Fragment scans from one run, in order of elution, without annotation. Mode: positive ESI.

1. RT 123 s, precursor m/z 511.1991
184.0724 [87] 185.0762 [6] 321.0319 [4] 327.2910 [5] 377.0896 [11] 433.1575 [14] 455.1356 [57] 482.4076 [11] 489.2200 [10] 492.3503 [21] 493.3506 [8] 503.2598 [5] 503.3446 [6] 511.1990 [100]

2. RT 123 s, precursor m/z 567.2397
59.0622 [9] 177.1101 [3] 184.0720 [7] 223.0522 [3] 327.2009 [36] 453.1253 [8] 455.1346 [3] 509.1869 [24] 509.4053 [11] 510.3596 [10] 511.1971 [7] 511.3609 [8] 526.4333 [100] 567.2403 [23]

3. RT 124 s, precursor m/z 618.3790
88.1123 [23] 397.2016 [1] 526.4345 [1] 531.2769 [4] 567.2371 [1] 576.3266 [29] 616.4172 [1] 618.3804 [100]

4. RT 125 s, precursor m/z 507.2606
147.0197 [4] 321.0297 [9] 322.0321 [8] 336.1817 [3] 377.0923 [18] 378.0957 [34] 433.1558 [10] 434.1594 [44] 443.3358 [100] 490.2206 [56]

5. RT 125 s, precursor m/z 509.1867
104.1074 [7] 223.0497 [7] 321.0292 [31] 322.0330 [25] 377.0898 [51] 378.0952 [75] 433.1533 [17] 434.1577 [87] 443.3358 [82] 453.1222 [8] 490.2207 [100] 507.2442 [20] 507.3647 [11] 509.1890 [27]

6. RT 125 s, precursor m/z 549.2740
119.0852 [32] 120.0884 [11] 133.0643 [8] 263.1279 [11] 264.1305 [5] 307.1168 [3] 308.1199 [3] 397.2018 [6] 398.2045 [9] 411.1804 [4] 412.1840 [5] 489.2157 [3] 531.2747 [21] 532.2778 [100]

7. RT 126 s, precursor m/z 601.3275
71.0614 [11] 456.1324 [3] 532.2765 [23] 553.2565 [100] 562.3170 [14] 562.4092 [2] 601.3253 [27]

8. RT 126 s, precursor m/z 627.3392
97.0756 [4] 456.1408 [3] 512.2004 [4] 532.2778 [21] 549.2982 [2] 553.2532 [100] 562.3134 [8] 562.3386 [2] 562.4116 [2] 601.3264 [35] 601.4645 [4] 601.5188 [2]

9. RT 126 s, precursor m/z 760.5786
133.0842 [6] 177.1115 [4] 221.1407 [1] 532.2814 [6] 547.3305 [13] 553.2573 [29] 562.3147 [4] 562.3969 [1] 601.3251 [12] 601.4910 [2] 627.3483 [3] 627.4473 [2] 743.5406 [1] 760.5781 [100]

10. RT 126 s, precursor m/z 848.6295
133.0866 [3] 177.1107 [3] 532.2800 [4] 547.3332 [12] 553.2532 [15] 601.3417 [4] 627.3393 [2] 760.5803 [100] 848.6290 [24]

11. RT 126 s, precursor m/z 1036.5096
119.0853 [5] 307.1168 [2] 397.1992 [7] 411.1797 [3] 531.2737 [100] 532.2728 [2] 547.3303 [7] 548.2991 [64] 553.2563 [11] 601.3303 [5] 760.5798 [67] 848.6304 [32] 1036.5126 [43]

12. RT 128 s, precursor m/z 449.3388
59.0621 [8] 133.0868 [9] 177.1116 [6] 195.1229 [5] 239.1489 [100] 377.3256 [4] 394.3557 [4] 399.3127 [15] 421.3495 [60] 438.3805 [91]

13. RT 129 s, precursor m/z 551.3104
119.0861 [4] 120.0891 [3] 124.9991 [5] 184.0731 [100] 506.3630 [6] 524.3731 [53] 534.2831 [14] 551.3053 [2]

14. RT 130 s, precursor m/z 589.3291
59.0625 [14] 119.0853 [1] 133.0643 [1] 263.1270 [1] 377.0907 [1] 397.2036 [1] 411.1797 [1] 489.2196 [1] 508.3743 [2] 531.1694 [1] 531.2745 [16] 531.3795 [1] 587.4518 [1] 589.3268 [100]

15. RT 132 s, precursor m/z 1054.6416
184.0715 [5] 415.2546 [8] 524.3717 [100] 546.3527 [4] 589.3284 [3] 628.4987 [55] 645.3929 [2] 645.4561 [4] 1054.6414 [20]

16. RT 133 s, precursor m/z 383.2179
83.0481 [5] 119.0850 [14] 135.0189 [3] 147.1148 [5] 149.0230 [8] 159.0225 [5] 211.0539 [5] 301.1418 [100] 301.2107 [30] 313.1440 [5] 313.2062 [14] 313.2532 [4] 331.2141 [10] 333.2135 [4]

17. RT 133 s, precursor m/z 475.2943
211.0510 [5] 295.1970 [5] 301.1414 [44] 301.2109 [17] 313.1476 [6] 313.2055 [22] 327.1311 [5] 331.2153 [18] 355.2105 [6] 363.1729 [6] 373.2276 [9] 383.1978 [100] 383.3323 [30] 475.2879 [5]

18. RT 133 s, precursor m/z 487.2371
235.1120 [7] 301.1397 [42] 301.2110 [13] 313.2046 [50] 331.2170 [32] 355.2157 [15] 355.2628 [5] 363.1750 [6] 373.2285 [11] 383.1981 [100] 383.3311 [22] 415.2670 [6] 475.2946 [19] 475.3809 [16]

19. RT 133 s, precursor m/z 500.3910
301.1405 [27] 301.2140 [11] 313.2051 [38] 331.2153 [25] 355.2184 [14] 373.2249 [9] 383.1982 [67] 383.3302 [30] 475.2803 [16] 475.3242 [13] 475.3782 [16] 487.2054 [11] 487.2797 [100] 487.3544 [26]

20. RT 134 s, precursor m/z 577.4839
301.1449 [12] 341.3077 [11] 383.1989 [29] 475.3799 [9] 483.3516 [10] 487.2194 [9] 487.2840 [31] 487.3577 [15] 500.3770 [15] 506.2908 [9] 506.3616 [27] 543.4017 [100] 559.4722 [19] 577.4817 [79]

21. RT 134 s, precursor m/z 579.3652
301.1392 [100] 301.2111 [26] 383.1978 [11] 475.3757 [5] 487.2759 [11] 506.3789 [5] 519.3633 [6] 543.4029 [42] 559.4731 [17] 562.3264 [5] 577.3543 [5] 577.3847 [11] 577.4297 [5] 577.4848 [65]

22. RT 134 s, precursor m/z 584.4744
89.0598 [3] 133.0851 [8] 177.1106 [5] 184.0719 [2] 301.1397 [8] 301.2104 [2] 371.2263 [32] 525.3733 [4] 526.3766 [24] 543.4009 [3] 567.4406 [5] 577.4829 [3] 579.4235 [3] 584.4725 [100]

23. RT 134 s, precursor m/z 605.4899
371.2299 [23] 391.3556 [8] 435.3600 [6] 463.3860 [3] 525.3688 [7] 526.3782 [23] 559.4713 [22] 560.4948 [4] 567.4374 [5] 577.4818 [33] 584.4720 [100] 595.4327 [29] 595.4838 [19] 605.4933 [5]

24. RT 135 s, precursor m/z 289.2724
89.0572 [6] 107.0667 [5] 121.1005 [9] 149.0220 [100] 149.1357 [4] 173.1259 [6] 175.1467 [11] 187.1499 [5] 191.1813 [41] 205.1706 [17] 274.1701 [21] 274.1804 [16] 274.2285 [15] 274.2762 [82]

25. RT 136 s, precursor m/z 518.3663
159.0641 [20] 301.1391 [7] 331.2196 [5] 341.3057 [93] 355.2847 [17] 381.3028 [13] 386.4035 [45] 413.2662 [100] 413.3254 [5] 459.2394 [7] 459.2750 [5] 482.3268 [34] 482.4065 [5] 518.3732 [26]

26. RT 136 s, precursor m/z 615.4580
279.2331 [15] 341.3052 [22] 386.3981 [12] 403.3553 [8] 413.2690 [28] 482.3361 [11] 518.3221 [12] 518.3618 [7] 525.3646 [6] 557.4577 [11] 575.4659 [30] 593.4830 [24] 610.5093 [7] 615.4623 [100]

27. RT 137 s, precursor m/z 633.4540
573.4168 [6] 575.4667 [3] 593.4829 [2] 615.4631 [21] 617.1805 [3] 617.4783 [100] 633.4589 [67]

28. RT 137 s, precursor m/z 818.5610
562.3189 [3] 573.4191 [5] 575.4687 [3] 615.4571 [12] 617.1763 [2] 617.4765 [62] 633.4589 [99] 818.5615 [100]

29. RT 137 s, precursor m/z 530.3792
104.1075 [2] 124.9998 [11] 184.0735 [100] 258.1114 [3] 341.3069 [14] 447.2882 [4] 471.3043 [11] 506.3621 [28] 524.3726 [35] 530.3807 [32]

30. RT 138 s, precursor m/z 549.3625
146.9819 [5] 341.3060 [14] 443.2547 [3] 487.2808 [100] 490.2858 [2] 532.2747 [6] 546.3536 [49] 549.3617 [10]

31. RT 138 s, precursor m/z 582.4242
104.1074 [2] 184.0732 [12] 506.3622 [8] 524.3719 [100] 562.3288 [3] 582.4264 [16]

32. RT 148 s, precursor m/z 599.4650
163.1116 [2] 203.1421 [3] 219.1734 [100] 339.2207 [3] 583.3875 [67] 599.4656 [56]

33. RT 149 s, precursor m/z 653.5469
59.0618 [4] 337.0239 [13] 393.0849 [14] 469.1176 [8] 525.1810 [38] 581.2447 [90] 637.3075 [100] 653.5447 [30]

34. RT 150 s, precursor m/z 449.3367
59.0621 [100] 283.2711 [2] 300.2793 [5] 300.2945 [10] 449.3315 [17]

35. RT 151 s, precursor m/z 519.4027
159.0612 [53] 239.1574 [48] 240.1501 [42] 241.1537 [22] 382.2959 [28] 413.2689 [83] 413.2957 [23] 437.3775 [45] 449.3408 [100] 449.3710 [22] 454.3127 [27] 454.4055 [74] 475.3602 [21] 478.3918 [58]

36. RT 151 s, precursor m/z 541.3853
159.0594 [17] 239.1617 [25] 241.1586 [18] 382.3065 [21] 413.2644 [67] 437.3752 [19] 449.3455 [41] 454.3044 [24] 454.3845 [20] 454.4063 [24] 475.3724 [21] 478.3856 [27] 519.3967 [100] 541.3845 [23]

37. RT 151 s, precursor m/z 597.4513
184.0725 [21] 413.2702 [3] 454.3120 [2] 454.4059 [4] 519.3986 [6] 532.3709 [7] 533.2799 [10] 541.4508 [3] 550.3867 [100] 561.4794 [2] 579.4882 [4] 597.4480 [58]

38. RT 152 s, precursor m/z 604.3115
184.0721 [9] 339.2258 [2] 454.4039 [2] 519.4058 [6] 532.3701 [9] 533.2803 [9] 541.3634 [5] 541.4474 [7] 550.3840 [100] 561.4944 [3] 579.4880 [5] 579.5132 [3] 597.4485 [89] 604.3138 [10]

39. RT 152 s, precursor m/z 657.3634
337.2367 [2] 527.1903 [3] 528.1880 [5] 581.2397 [7] 582.2437 [7] 583.2505 [9] 584.2514 [27] 617.4772 [75] 637.3066 [16] 638.3092 [17] 639.3115 [5] 640.3159 [100] 654.3337 [3] 655.3380 [3]

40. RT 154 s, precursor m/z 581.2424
263.1254 [4] 307.1165 [2] 337.0257 [6] 393.0868 [5] 397.2020 [5] 411.1742 [3] 419.1783 [3] 452.3994 [3] 457.3515 [11] 469.1155 [4] 525.1754 [17] 531.2753 [69] 553.2568 [100] 581.2440 [99]

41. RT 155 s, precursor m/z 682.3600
337.0263 [4] 393.0937 [2] 457.3461 [3] 469.1122 [2] 525.1853 [10] 531.2729 [16] 553.2557 [25] 581.2427 [49] 589.3281 [100] 589.4455 [5] 637.2920 [3] 682.3635 [49]

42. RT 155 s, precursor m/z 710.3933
74.0971 [11] 337.0278 [2] 525.1814 [7] 531.2737 [13] 553.2567 [25] 581.2430 [57] 589.3267 [100] 589.4292 [5] 589.4618 [3] 637.3052 [11] 682.3657 [74] 710.3919 [63]

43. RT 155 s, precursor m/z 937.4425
301.1411 [38] 525.1841 [4] 531.2745 [3] 553.2544 [5] 581.2456 [21] 589.3284 [18] 637.3065 [30] 659.2887 [69] 682.3644 [18] 710.3949 [21] 738.4242 [100] 937.4416 [79]

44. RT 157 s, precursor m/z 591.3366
59.0618 [3] 119.0856 [3] 263.1276 [7] 307.1179 [2] 397.2024 [9] 411.1797 [4] 531.2753 [100] 548.3004 [5] 574.4584 [2] 591.3361 [17]

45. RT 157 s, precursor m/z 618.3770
88.1125 [23] 263.1271 [5] 337.2351 [9] 338.2404 [8] 339.2524 [13] 340.2531 [7] 397.2012 [8] 531.2753 [100] 532.2881 [5] 556.4426 [5] 574.4619 [8] 591.3362 [52] 591.4611 [76] 618.3799 [80]

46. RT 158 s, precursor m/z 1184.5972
119.0852 [2] 397.2020 [5] 411.1802 [3] 531.2756 [100] 532.2747 [4] 548.3011 [11] 618.3792 [3] 618.4808 [14] 637.3074 [11] 654.3310 [5] 1184.6056 [58]

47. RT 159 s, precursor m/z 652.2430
337.0242 [17] 393.0869 [16] 469.1186 [9] 525.1809 [48] 581.2437 [100] 635.2910 [8] 637.3076 [73]

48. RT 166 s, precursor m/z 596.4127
137.0590 [9] 403.3579 [32] 543.3687 [6] 543.4769 [5] 561.4885 [15] 578.4872 [3] 579.4969 [4] 589.3288 [100] 589.4434 [3] 596.4171 [41]

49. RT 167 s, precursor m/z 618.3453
88.1128 [35] 337.2355 [7] 338.2380 [7] 339.2507 [6] 340.2509 [6] 403.3600 [66] 543.3707 [18] 543.4778 [11] 561.4905 [39] 578.4898 [7] 579.4962 [8] 589.3301 [54] 596.4201 [100] 596.4999 [8]

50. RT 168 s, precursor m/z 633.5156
59.0621 [14] 403.3596 [3] 561.4960 [3] 589.3250 [4] 596.4216 [8] 618.1923 [4] 618.3746 [42] 618.4769 [100] 633.5219 [42]

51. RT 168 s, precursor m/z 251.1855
57.0388 [16] 59.0526 [100] 121.0288 [7] 149.0250 [41] 149.0530 [4] 149.0657 [17] 205.0887 [13]

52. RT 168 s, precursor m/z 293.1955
59.0579 [12] 88.1108 [14] 101.0655 [15] 121.0292 [6] 149.0233 [55] 168.0666 [20] 177.0534 [13] 205.0826 [22] 205.1251 [7] 233.1252 [39] 251.0463 [32] 251.1857 [100]

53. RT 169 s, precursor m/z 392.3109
57.0721 [2] 71.0864 [4] 113.1323 [2] 149.0228 [100] 150.0260 [49] 167.0331 [15] 168.0357 [8] 279.1603 [4] 280.1640 [7] 301.1413 [18]

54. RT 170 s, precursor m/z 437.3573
149.0217 [22] 150.0255 [15] 151.0283 [12] 280.1723 [9] 297.0573 [9] 392.2860 [51] 393.2955 [100] 395.1476 [8] 419.3492 [9] 429.2446 [62] 429.2957 [11] 429.3232 [29] 429.3623 [15] 437.3584 [85]

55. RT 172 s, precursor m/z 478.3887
88.1124 [100] 149.0231 [41] 167.0321 [3] 279.1636 [5] 294.3174 [20] 312.3290 [9] 391.2837 [23] 392.2991 [3] 448.3214 [4] 466.3303 [42] 466.4155 [3] 478.3909 [26]

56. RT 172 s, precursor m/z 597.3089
59.0627 [27] 279.2330 [4] 294.3166 [7] 299.2554 [4] 391.2876 [13] 448.3232 [4] 466.3324 [21] 478.3902 [22] 503.4140 [10] 520.3378 [4] 520.4213 [10] 562.4897 [4] 579.5027 [5] 597.3086 [100]

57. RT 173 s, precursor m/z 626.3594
88.1128 [15] 299.2568 [7] 317.2644 [4] 391.2920 [4] 466.3300 [15] 478.3875 [12] 503.4082 [6] 520.3410 [5] 520.4110 [6] 562.4965 [7] 579.5001 [4] 597.3063 [100] 597.4477 [71] 626.3601 [48]

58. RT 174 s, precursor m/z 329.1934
59.0628 [16] 149.0221 [62] 150.0260 [100] 151.0284 [94] 207.0914 [28] 235.1705 [35] 279.1828 [15] 281.1672 [35] 281.2417 [15] 289.1993 [23] 324.2102 [23] 324.2339 [18] 324.3199 [27] 324.3357 [25]

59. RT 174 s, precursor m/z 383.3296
59.0629 [6] 151.0285 [5] 207.0960 [5] 250.0908 [5] 301.1412 [31] 324.1990 [4] 324.3250 [5] 329.1627 [5] 329.1927 [13] 357.1505 [4] 357.2003 [7] 357.3136 [6] 379.2818 [100] 383.3317 [98]

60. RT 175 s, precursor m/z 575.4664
149.0226 [26] 205.0863 [29] 279.1573 [43] 280.1624 [29] 301.1380 [32] 367.2716 [61] 379.2798 [62] 383.3302 [100] 384.3318 [24] 419.2390 [34] 433.1521 [61] 475.3008 [38] 492.3432 [58] 492.4157 [27]

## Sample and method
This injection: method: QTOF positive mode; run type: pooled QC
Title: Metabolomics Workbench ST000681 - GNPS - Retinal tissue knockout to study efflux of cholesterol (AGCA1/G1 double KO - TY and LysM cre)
